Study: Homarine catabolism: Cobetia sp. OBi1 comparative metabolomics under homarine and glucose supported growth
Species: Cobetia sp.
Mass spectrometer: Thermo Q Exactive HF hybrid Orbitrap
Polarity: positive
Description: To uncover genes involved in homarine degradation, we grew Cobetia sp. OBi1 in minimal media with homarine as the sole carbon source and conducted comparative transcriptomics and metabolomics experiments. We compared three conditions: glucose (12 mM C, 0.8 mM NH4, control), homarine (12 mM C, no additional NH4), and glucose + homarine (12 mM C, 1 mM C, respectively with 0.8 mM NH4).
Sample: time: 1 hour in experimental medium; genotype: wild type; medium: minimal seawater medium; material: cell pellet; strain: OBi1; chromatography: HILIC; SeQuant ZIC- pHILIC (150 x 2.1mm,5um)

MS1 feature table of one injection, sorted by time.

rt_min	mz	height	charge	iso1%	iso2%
4.90	107.049	3.3e4	-	-	-
4.90	391.027	3.2e4	-	-	-
4.90	234.918	1.6e4	-	-	-
4.90	117.102	1.4e4	-	-	-
4.90	340.268	1.3e4	-	-	-
4.90	84.045	1.2e4	-	-	-
4.90	202.107	1.0e4	-	-	-
4.90	107.045	9.3e3	-	-	-
4.91	174.185	1.4e4	-	-	-
4.91	63.064	1.1e4	-	-	-
4.91	119.085	9.6e3	-	-	-
4.93	109.051	3.5e4	-	-	-
4.95	135.097	4.1e4	-	-	-
4.95	235.081	1.7e4	-	-	-
4.95	442.869	1.3e4	-	-	-
4.95	171.138	1.2e4	-	-	-
4.96	139.098	6.2e4	-	-	-
4.96	123.081	1.6e4	-	-	-
4.96	220.133	1.0e4	-	-	-
4.96	176.139	9.5e3	-	-	-
4.96	67.030	9.1e3	-	-	-
4.98	131.049	2.4e4	-	-	-
4.98	231.251	9.5e3	-	-	-
4.98	178.986	9.0e3	-	-	-
5.00	149.060	2.5e4	-	-	-
5.00	186.185	1.9e4	-	-	-
5.00	730.538	1.6e4	-	-	-
5.00	132.056	1.5e4	-	-	-
5.00	104.037	1.5e4	-	-	-
5.00	318.300	1.4e4	-	-	-
5.00	115.076	1.1e4	-	-	-
5.00	681.484	1.1e4	-	-	-
5.00	239.149	1.0e4	-	-	-
5.00	226.180	1.0e4	-	-	-
5.00	150.112	9.0e3	-	-	-
5.01	91.055	4.2e4	-	-	-
5.01	709.514	1.8e4	-	-	-
5.01	339.345	1.4e4	-	-	-
5.01	321.166	8.3e3	-	-	-
5.03	400.992	3.5e4	-	-	-
5.03	88.096	1.8e4	-	-	-
5.03	388.212	1.7e4	-	-	-
5.03	190.086	1.6e4	-	-	-
5.03	150.092	1.1e4	-	-	-
5.03	243.207	8.5e3	-	-	-
5.04	492.324	3.4e4	-	-	-
5.04	188.958	2.2e4	-	-	-
5.04	128.954	1.5e4	-	-	-
5.04	339.920	1.2e4	-	-	-
5.04	384.403	1.1e4	-	-	-
5.04	165.139	1.1e4	-	-	-
5.04	154.134	1.1e4	-	-	-
5.04	438.379	1.0e4	-	-	-
5.04	187.144	9.2e3	-	-	-
5.04	448.364	8.5e3	-	-	-
5.06	112.062	5.9e4	-	-	-
5.06	151.012	3.5e4	-	-	-
5.06	100.040	1.4e4	-	-	-
5.06	122.060	1.2e4	-	-	-
5.06	107.071	1.1e4	-	-	-
5.08	187.108	1.4e4	-	-	-
5.08	227.035	1.3e4	-	-	-
5.08	272.258	1.3e4	-	-	-
5.08	102.055	1.2e4	-	-	-
5.08	475.297	9.5e3	-	-	-
5.09	128.131	7.4e4	-	-	-
5.09	335.978	2.4e4	-	-	-
5.09	493.327	1.3e4	-	-	-
5.09	100.051	1.1e4	-	-	-
5.11	313.996	4.0e4	-	-	-
5.11	396.395	1.8e4	-	-	-
5.11	208.170	1.6e4	-	-	-
5.13	62.982	2.3e4	-	-	-
5.13	96.064	1.7e4	-	-	-
5.16	82.053	3.6e4	-	-	-
5.17	274.113	5.5e4	-	-	-
5.17	397.974	2.6e4	-	-	-
5.20	384.978	3.8e4	-	-	-
5.22	183.113	5.5e4	-	-	-
5.23	60.058	5.9e4	-	-	-
5.25	278.095	8.3e4	-	-	-
5.34	81.045	7.7e4	-	-	-
5.38	571.179	7.8e4	-	-	-
5.41	252.171	8.4e4	-	-	-
5.59	108.081	8.6e4	-	-	-
5.64	84.058	7.5e4	-	-	-
5.83	81.045	7.7e4	-	-	-
5.86	571.181	6.9e4	-	-	-
5.94	313.059	8.9e4	-	-	-
5.96	60.045	8.2e4	-	-	-
6.02	227.025	8.2e4	-	-	-
6.02	116.047	7.6e4	-	-	-
6.08	60.058	4.9e4	-	-	-
6.09	61.040	6.3e4	-	-	-
6.09	111.064	3.5e4	-	-	-
6.12	411.989	8.5e4	-	-	-
6.12	237.911	4.4e4	-	-	-
6.12	166.087	4.2e4	-	-	-
6.12	93.041	3.9e4	-	-	-
6.12	708.511	3.3e4	-	-	-
